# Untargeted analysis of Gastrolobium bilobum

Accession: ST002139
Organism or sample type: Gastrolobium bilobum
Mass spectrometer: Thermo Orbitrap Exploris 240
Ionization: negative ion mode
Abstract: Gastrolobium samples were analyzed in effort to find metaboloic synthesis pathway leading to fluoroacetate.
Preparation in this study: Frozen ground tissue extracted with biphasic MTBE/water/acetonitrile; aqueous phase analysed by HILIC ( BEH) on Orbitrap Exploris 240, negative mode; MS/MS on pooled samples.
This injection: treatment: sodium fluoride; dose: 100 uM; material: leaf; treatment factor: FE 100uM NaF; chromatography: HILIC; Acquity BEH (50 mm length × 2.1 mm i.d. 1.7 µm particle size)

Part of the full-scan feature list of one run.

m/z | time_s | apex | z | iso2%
792.8593 | 115 | 1.7e5 | - | -
622.8907 | 115 | 1.6e5 | - | -
317.9514 | 115 | 1.4e5 | - | -
691.3805 | 115 | 1.2e5 | - | -
725.3736 | 115 | 7.6e4 | 2 | -
759.3676 | 115 | 7.2e4 | 2 | -
894.8408 | 115 | 6.8e4 | - | -
664.8726 | 115 | 6.2e4 | - | -
827.3559 | 115 | 5.2e4 | - | -
690.8788 | 115 | 3.1e5 | 1 | -
657.3866 | 115 | 6.4e4 | 2 | -
454.9270 | 115 | 5.8e4 | - | -
453.9263 | 116 | 1.0e5 | - | -
293.1242 | 116 | 5.5e4 | - | -
220.0827 | 116 | 1.5e5 | - | -
309.0205 | 116 | 1.0e5 | - | -
231.0484 | 116 | 7.0e4 | - | -
330.1196 | 116 | 6.1e4 | - | -
397.0752 | 116 | 5.8e4 | - | -
91.0244 | 116 | 5.4e4 | - | -
161.0456 | 116 | 2.8e5 | - | -
329.0880 | 116 | 2.2e5 | 1 | -
101.0244 | 116 | 2.1e5 | - | -
173.0093 | 116 | 1.8e5 | 1 | -
175.0248 | 116 | 1.6e5 | - | -
293.0491 | 116 | 1.6e5 | - | -
131.0350 | 116 | 1.5e5 | - | -
143.0350 | 116 | 1.0e5 | - | -
59.0139 | 116 | 8.2e4 | - | -
172.0616 | 116 | 6.8e4 | - | -
512.9826 | 116 | 6.8e4 | - | -
343.1246 | 116 | 5.0e5 | 1 | -
119.0350 | 116 | 4.0e5 | - | -
241.0330 | 116 | 1.5e5 | - | -
411.1120 | 116 | 9.5e4 | - | -
305.0182 | 116 | 8.5e4 | - | -
187.1089 | 116 | 7.8e4 | - | -
219.0510 | 116 | 6.2e4 | - | -
128.0353 | 116 | 5.7e4 | - | -
377.0077 | 116 | 5.6e4 | - | -
163.0612 | 116 | 6.0e5 | 1 | -
227.0773 | 116 | 4.3e5 | 1 | -
173.0455 | 116 | 4.0e5 | 1 | -
148.0526 | 116 | 3.5e5 | - | -
297.1191 | 116 | 1.6e5 | - | -
299.0984 | 116 | 1.5e5 | - | -
371.1195 | 116 | 1.2e5 | - | -
325.1142 | 116 | 9.9e4 | - | -
243.0509 | 116 | 8.7e4 | - | -
227.0547 | 116 | 6.9e4 | - | -
146.0459 | 116 | 6.9e4 | - | -
444.9952 | 116 | 6.6e4 | - | -
160.0615 | 116 | 6.3e4 | - | -
175.0636 | 117 | 2.5e5 | - | -
275.0385 | 117 | 1.2e5 | - | -
71.0139 | 117 | 1.1e5 | - | -
216.0400 | 117 | 9.4e4 | - | -
97.0119 | 117 | 8.9e4 | - | -
368.9616 | 117 | 5.7e4 | - | -
255.0722 | 117 | 1.6e5 | - | -
300.9740 | 117 | 5.9e4 | - | -
295.0646 | 117 | 5.3e4 | - | -
229.0484 | 117 | 1.1e5 | - | -
323.0598 | 117 | 9.2e4 | - | -
227.0573 | 117 | 7.1e4 | - | -
217.1194 | 117 | 6.3e4 | - | -
145.9235 | 117 | 5.7e4 | - | -
144.9235 | 117 | 3.2e5 | - | -
129.9363 | 117 | 1.4e5 | - | -
307.0646 | 117 | 8.8e4 | - | -
100.9336 | 117 | 3.4e5 | - | -
215.0328 | 117 | 6.5e4 | - | -
132.8678 | 118 | 7.1e5 | - | -
132.9918 | 118 | 3.5e5 | - | -
173.9262 | 118 | 3.4e5 | - | -
182.9777 | 118 | 8.7e4 | - | -
283.1034 | 118 | 5.5e4 | - | -
329.1090 | 118 | 3.4e5 | - | -
68.9958 | 118 | 1.3e5 | - | -
397.0966 | 118 | 1.2e5 | - | -
138.8601 | 118 | 9.5e4 | - | -
89.0244 | 118 | 6.5e5 | - | -
136.8631 | 118 | 4.6e5 | - | -
157.8720 | 118 | 8.4e4 | - | -
308.0988 | 118 | 7.5e4 | - | -
394.8908 | 118 | 3.3e5 | 1 | -
155.8741 | 118 | 1.3e5 | - | -
462.8784 | 118 | 1.0e5 | - | -
411.1120 | 118 | 1.0e5 | - | -
332.9220 | 118 | 1.0e5 | - | -
224.8034 | 118 | 9.1e4 | - | -
435.8940 | 118 | 9.1e4 | 1 | -
530.8661 | 118 | 7.2e4 | - | -
116.9285 | 118 | 1.2e5 | - | -
180.8996 | 118 | 5.7e4 | - | -
337.0777 | 119 | 2.8e5 | - | -
387.1146 | 119 | 1.5e5 | - | -
344.9791 | 119 | 1.2e5 | - | -
238.9316 | 119 | 6.8e4 | - | -
374.9066 | 119 | 5.3e4 | - | -
211.0823 | 119 | 1.3e5 | - | -
247.0436 | 119 | 8.8e4 | - | -
306.9192 | 119 | 6.6e4 | - | -
264.9343 | 119 | 6.4e4 | - | -
105.0193 | 119 | 3.8e5 | - | -
189.0405 | 119 | 3.5e5 | 1 | -
274.9739 | 119 | 3.2e5 | - | -
129.9758 | 119 | 3.2e5 | - | -
173.0095 | 119 | 2.4e5 | - | -
233.9295 | 119 | 1.8e5 | - | -
218.9638 | 119 | 1.1e5 | - | -
258.9258 | 119 | 9.7e4 | - | -
233.9706 | 119 | 9.5e4 | - | -
234.0232 | 119 | 9.4e4 | - | -
255.9270 | 119 | 8.7e4 | - | -
111.0087 | 119 | 6.6e4 | - | -
119.0350 | 119 | 6.3e4 | - | -
190.8882 | 119 | 6.2e4 | - | -
227.0600 | 119 | 6.0e4 | - | -
257.0279 | 119 | 5.8e4 | - | -
195.0332 | 119 | 5.2e4 | - | -
232.9314 | 119 | 6.7e5 | 1 | -
187.9418 | 119 | 6.6e5 | - | -
229.9372 | 119 | 3.2e5 | - | -
99.0087 | 119 | 2.3e5 | - | -
367.9066 | 119 | 2.2e5 | - | -
217.0330 | 119 | 2.0e5 | - | -
237.0252 | 119 | 1.8e5 | - | -
226.9964 | 119 | 1.5e5 | - | -
129.0194 | 119 | 1.5e5 | - | -
261.9256 | 119 | 1.3e5 | - | -
144.0302 | 119 | 1.3e5 | - | -
171.0299 | 119 | 1.2e5 | - | -
217.1195 | 119 | 1.1e5 | - | -
130.0510 | 119 | 1.1e5 | - | -
142.9818 | 119 | 9.5e4 | - | -
198.0383 | 119 | 8.5e4 | - | -
259.9249 | 119 | 8.0e4 | - | -
188.9420 | 119 | 7.6e4 | - | -
189.9969 | 119 | 6.2e4 | - | -
212.0177 | 119 | 8.9e4 | - | -
210.9835 | 119 | 8.4e4 | - | -
102.9568 | 119 | 6.1e4 | - | -
146.9660 | 120 | 2.2e5 | - | -
172.9579 | 120 | 8.7e4 | - | -
68.9958 | 120 | 1.3e5 | - | -
326.9034 | 120 | 2.1e5 | - | -
146.9386 | 120 | 1.9e5 | - | -
307.0666 | 120 | 1.1e5 | - | -
190.9285 | 120 | 4.6e5 | - | -
226.8012 | 120 | 5.4e4 | - | -
258.9159 | 121 | 1.6e5 | - | -
98.9068 | 121 | 1.2e5 | - | -
357.1041 | 121 | 8.6e4 | - | -
142.8966 | 121 | 5.7e4 | - | -
378.9929 | 121 | 1.2e5 | - | -
446.9806 | 121 | 9.0e4 | - | -
326.9795 | 121 | 5.4e4 | - | -
327.9957 | 121 | 8.8e4 | - | -
300.9767 | 121 | 6.3e4 | - | -
465.0836 | 121 | 5.3e4 | - | -
397.0964 | 121 | 4.8e5 | 1 | -
302.0729 | 121 | 3.9e5 | - | -
353.0702 | 121 | 3.9e5 | - | -
283.1035 | 121 | 3.6e5 | 1 | -
346.0991 | 121 | 3.5e5 | 1 | -
118.0508 | 121 | 2.9e5 | - | -
319.0802 | 121 | 2.4e5 | - | -
277.0522 | 121 | 1.1e5 | - | -
389.1302 | 121 | 7.6e4 | - | -
321.0775 | 121 | 6.0e4 | - | -
275.0540 | 121 | 3.4e5 | - | -
285.0828 | 121 | 1.9e5 | - | -
433.1561 | 121 | 6.3e4 | - | -
447.0932 | 121 | 6.1e4 | - | -
358.1355 | 121 | 4.0e5 | 1 | -
402.1619 | 121 | 2.5e5 | 1 | -
353.9507 | 121 | 6.3e4 | - | -
203.0286 | 122 | 6.5e5 | - | -
373.1352 | 122 | 5.8e5 | 1 | -
327.1297 | 122 | 2.9e5 | - | -
322.0133 | 122 | 2.0e5 | - | -
441.1227 | 122 | 2.0e5 | - | -
258.9791 | 122 | 1.7e5 | - | -
431.1406 | 122 | 1.7e5 | - | -
390.1250 | 122 | 1.6e5 | - | -
226.9964 | 122 | 1.6e5 | - | -
363.1065 | 122 | 1.3e5 | - | -
446.1882 | 122 | 1.3e5 | - | -
390.0007 | 122 | 1.2e5 | - | -
150.0489 | 122 | 8.4e4 | - | -
215.9494 | 122 | 5.2e4 | - | -
259.0911 | 122 | 3.4e5 | - | -
254.0258 | 122 | 3.3e5 | 1 | -
304.0341 | 122 | 2.2e5 | - | -
135.0299 | 122 | 1.6e5 | - | -
310.0780 | 122 | 1.5e5 | - | -
173.0093 | 122 | 1.5e5 | - | -
371.1196 | 122 | 1.4e5 | - | -
302.0468 | 122 | 1.1e5 | - | -
475.1671 | 122 | 9.2e4 | - | -
519.1935 | 122 | 8.9e4 | - | -
457.9886 | 122 | 7.5e4 | - | -
217.9758 | 122 | 6.2e4 | - | -
332.0963 | 122 | 2.7e5 | 1 | -
269.0879 | 122 | 1.7e5 | - | -
193.0353 | 122 | 8.3e4 | - | -
227.0581 | 122 | 7.7e4 | - | -
372.0213 | 122 | 6.3e4 | - | -
332.0841 | 122 | 5.7e4 | - | -
461.1515 | 122 | 7.2e4 | - | -
197.9631 | 122 | 1.6e5 | - | -
271.0684 | 123 | 9.9e4 | - | -
217.0831 | 123 | 2.3e5 | - | -
239.0654 | 123 | 8.3e4 | - | -
319.0650 | 123 | 5.5e4 | - | -
344.0402 | 123 | 5.1e5 | 1 | -
264.9344 | 123 | 5.4e4 | - | -
366.0222 | 123 | 1.0e5 | - | -
182.9991 | 123 | 7.7e4 | - | -
126.9050 | 123 | 6.7e4 | - | -
368.9072 | 123 | 6.3e4 | - | -
191.0671 | 123 | 1.2e5 | - | -
363.0910 | 123 | 7.7e4 | - | -
395.0183 | 123 | 1.4e5 | - | -
288.9546 | 123 | 9.7e4 | - | -
290.9523 | 123 | 7.8e4 | - | -
249.0148 | 123 | 7.3e4 | - | -
225.0615 | 123 | 6.5e4 | - | -
327.0310 | 124 | 4.4e5 | 1 | -
68.9959 | 124 | 1.2e5 | - | -
358.9684 | 124 | 6.8e4 | - | -
463.0058 | 124 | 6.7e4 | - | -
426.9556 | 124 | 6.3e4 | - | -
365.0214 | 124 | 6.1e4 | - | -
191.0446 | 124 | 1.3e5 | - | -
321.0829 | 124 | 8.0e4 | - | -
174.9561 | 124 | 7.2e4 | - | -
399.9714 | 124 | 8.4e4 | - | -
299.9191 | 124 | 3.8e5 | 1 | -
342.0741 | 124 | 1.3e5 | - | -
305.0126 | 124 | 2.1e5 | - | -
227.0550 | 124 | 8.2e4 | - | -
320.0922 | 124 | 6.0e5 | 1 | 8
59.2418 | 124 | 3.5e5 | - | -
233.9295 | 124 | 2.8e5 | - | -
523.0892 | 124 | 2.2e5 | - | -
436.0312 | 124 | 6.8e4 | - | -
203.9368 | 124 | 6.5e4 | - | -
377.0857 | 125 | 6.9e5 | 1 | 29
491.1618 | 125 | 5.8e5 | 1 | -
551.1829 | 125 | 3.3e5 | 1 | -
521.1726 | 125 | 2.5e5 | 1 | -
550.0244 | 125 | 1.7e5 | - | -
233.9364 | 125 | 1.7e5 | - | -
601.1594 | 125 | 1.5e5 | - | -
188.9417 | 125 | 1.3e5 | - | -
185.9474 | 125 | 8.2e4 | - | -
509.0211 | 125 | 6.4e4 | - | -
143.9520 | 125 | 5.7e4 | - | -
505.0987 | 125 | 4.1e5 | 1 | -
507.1568 | 125 | 3.5e5 | 1 | -
447.1357 | 125 | 1.8e5 | - | -
482.0370 | 125 | 1.6e5 | - | -
50.5672 | 125 | 1.5e5 | - | -
683.2250 | 125 | 1.4e5 | - | -
400.0922 | 125 | 1.4e5 | - | -
642.0358 | 125 | 1.4e5 | 1 | -
441.0336 | 125 | 1.2e5 | - | -
59.3533 | 125 | 7.8e4 | - | -
471.0760 | 125 | 6.1e4 | - | -
186.9342 | 125 | 5.9e4 | - | -
267.9530 | 125 | 5.4e4 | - | -
477.1461 | 125 | 2.9e5 | - | -
431.1406 | 125 | 1.2e5 | - | -
401.1301 | 125 | 5.1e5 | 1 | -
536.1812 | 125 | 8.5e4 | - | -
190.8425 | 125 | 5.4e4 | - | -
547.1879 | 125 | 5.5e5 | 1 | -
469.1176 | 125 | 2.5e5 | - | -
225.0616 | 125 | 2.5e5 | - | -
418.1204 | 125 | 2.1e5 | - | -
355.1247 | 125 | 1.1e5 | - | -
391.1012 | 125 | 5.4e4 | - | -
254.0154 | 125 | 1.2e5 | - | -
68.9958 | 125 | 1.0e5 | - | -
160.0616 | 125 | 1.1e5 | - | -
326.9033 | 125 | 8.7e4 | - | -
358.9683 | 125 | 7.1e4 | - | -
395.0184 | 126 | 1.1e5 | - | -
134.8652 | 126 | 4.9e5 | - | -
327.0310 | 126 | 4.2e5 | 1 | -
248.9603 | 126 | 2.3e5 | - | -
349.0905 | 126 | 9.7e4 | - | -
407.1071 | 126 | 8.7e4 | - | -
363.0910 | 126 | 7.6e4 | - | -
394.8906 | 126 | 7.2e4 | - | -
132.8679 | 126 | 6.3e5 | - | -
359.1197 | 126 | 2.6e5 | - | -
313.1139 | 126 | 1.4e5 | - | -
146.9660 | 126 | 1.3e5 | - | -
290.9810 | 126 | 1.2e5 | - | -
180.9731 | 126 | 9.7e4 | - | -
349.0753 | 126 | 8.0e4 | - | -
281.0878 | 126 | 2.9e5 | - | -
136.8630 | 126 | 2.5e5 | - | -
376.1097 | 126 | 2.2e5 | - | -
427.1071 | 126 | 2.1e5 | - | -
316.9478 | 126 | 9.6e4 | - | -
197.9632 | 126 | 8.6e4 | - | -
399.9716 | 126 | 9.5e4 | - | -
467.9582 | 126 | 5.5e4 | - | -
157.8720 | 126 | 5.3e4 | - | -
371.1196 | 126 | 3.9e5 | 1 | -
281.0369 | 126 | 1.0e5 | - | -
473.0889 | 126 | 6.5e4 | - | -
293.0491 | 126 | 5.4e4 | - | -
145.0619 | 126 | 3.1e5 | 1 | 16
406.1060 | 126 | 2.9e5 | - | -
213.0494 | 126 | 2.0e5 | - | -
260.0469 | 126 | 1.3e5 | - | -
249.0147 | 126 | 8.3e4 | - | -
275.0174 | 126 | 6.2e4 | - | -
278.0381 | 126 | 6.0e4 | - | -
273.9786 | 127 | 2.2e5 | - | -
359.1071 | 127 | 1.1e5 | - | -
207.0511 | 127 | 5.9e4 | - | -
547.1878 | 127 | 1.3e5 | - | -
189.0128 | 127 | 1.3e5 | - | -
307.9975 | 127 | 9.2e4 | - | -
365.0213 | 127 | 8.9e4 | - | -
318.0807 | 127 | 5.2e5 | 1 | -
240.0102 | 127 | 1.2e5 | - | -
365.0726 | 127 | 1.2e5 | - | -
68.9959 | 127 | 1.0e5 | - | -
116.9286 | 127 | 5.4e4 | - | -
172.0227 | 127 | 3.4e5 | - | -
231.0598 | 127 | 2.4e5 | - | -
288.9546 | 127 | 1.8e5 | - | -
203.9602 | 127 | 8.1e4 | - | -
414.0106 | 127 | 5.5e4 | - | -
311.0223 | 127 | 2.3e5 | - | -
389.0932 | 127 | 2.0e5 | - | -
173.0091 | 127 | 1.7e5 | - | -
237.0616 | 127 | 1.0e5 | - | -
248.9217 | 127 | 6.3e4 | - | -
79.0176 | 127 | 5.3e4 | - | -
355.0459 | 127 | 5.2e5 | - | -
357.1039 | 127 | 4.2e5 | 1 | -
401.1301 | 127 | 2.8e5 | - | -
327.0934 | 127 | 2.6e5 | - | -
341.1088 | 127 | 2.4e5 | - | -
302.0719 | 127 | 1.7e5 | - | -
391.8711 | 127 | 1.1e5 | - | -
157.9314 | 127 | 8.7e4 | - | -
236.0778 | 127 | 7.3e4 | - | -
243.0347 | 128 | 4.0e5 | - | -
209.0303 | 128 | 3.3e5 | - | -
325.0777 | 128 | 1.9e5 | - | -
249.9423 | 128 | 1.8e5 | - | -
571.1205 | 128 | 1.7e5 | - | -
441.0713 | 128 | 1.7e5 | - | -
401.0938 | 128 | 1.0e5 | - | -
329.9897 | 128 | 8.9e4 | - | -
142.9445 | 128 | 6.4e4 | - | -
233.9298 | 128 | 5.7e5 | 1 | -
549.1385 | 128 | 3.2e5 | - | -
238.0429 | 128 | 2.4e5 | - | -
267.9528 | 128 | 1.2e5 | - | -
421.0880 | 128 | 9.4e4 | - | -
189.9403 | 128 | 7.7e4 | - | -
333.9877 | 128 | 6.7e4 | - | -
301.9484 | 128 | 3.3e5 | - | -
188.9416 | 128 | 2.9e5 | 1 | -
527.1563 | 128 | 2.4e5 | - | -
185.9473 | 128 | 1.3e5 | - | -
341.0953 | 128 | 1.1e5 | - | -
448.0314 | 128 | 1.1e5 | - | -
175.9418 | 128 | 1.1e5 | - | -
143.9521 | 128 | 1.0e5 | - | -
385.0853 | 128 | 1.0e5 | - | -
129.9363 | 128 | 8.8e4 | - | -
339.0369 | 128 | 8.3e4 | - | -
161.0455 | 128 | 8.0e4 | - | -
89.0356 | 128 | 2.5e5 | - | -
129.0193 | 128 | 2.3e5 | - | -
289.0404 | 128 | 2.1e5 | - | -
274.9725 | 128 | 2.0e5 | - | -
203.9366 | 128 | 1.3e5 | - | -
66.0098 | 128 | 1.3e5 | - | -
176.0444 | 128 | 1.2e5 | - | -
111.0087 | 128 | 7.3e4 | - | -
425.0758 | 128 | 2.6e5 | - | -
438.1114 | 128 | 2.4e5 | - | -
158.0207 | 128 | 1.2e5 | - | -
307.1008 | 128 | 1.3e5 | - | -
527.1193 | 128 | 1.2e5 | - | -
210.0700 | 128 | 9.6e4 | - | -
402.1338 | 128 | 5.2e4 | - | -
147.0299 | 129 | 7.1e5 | - | -
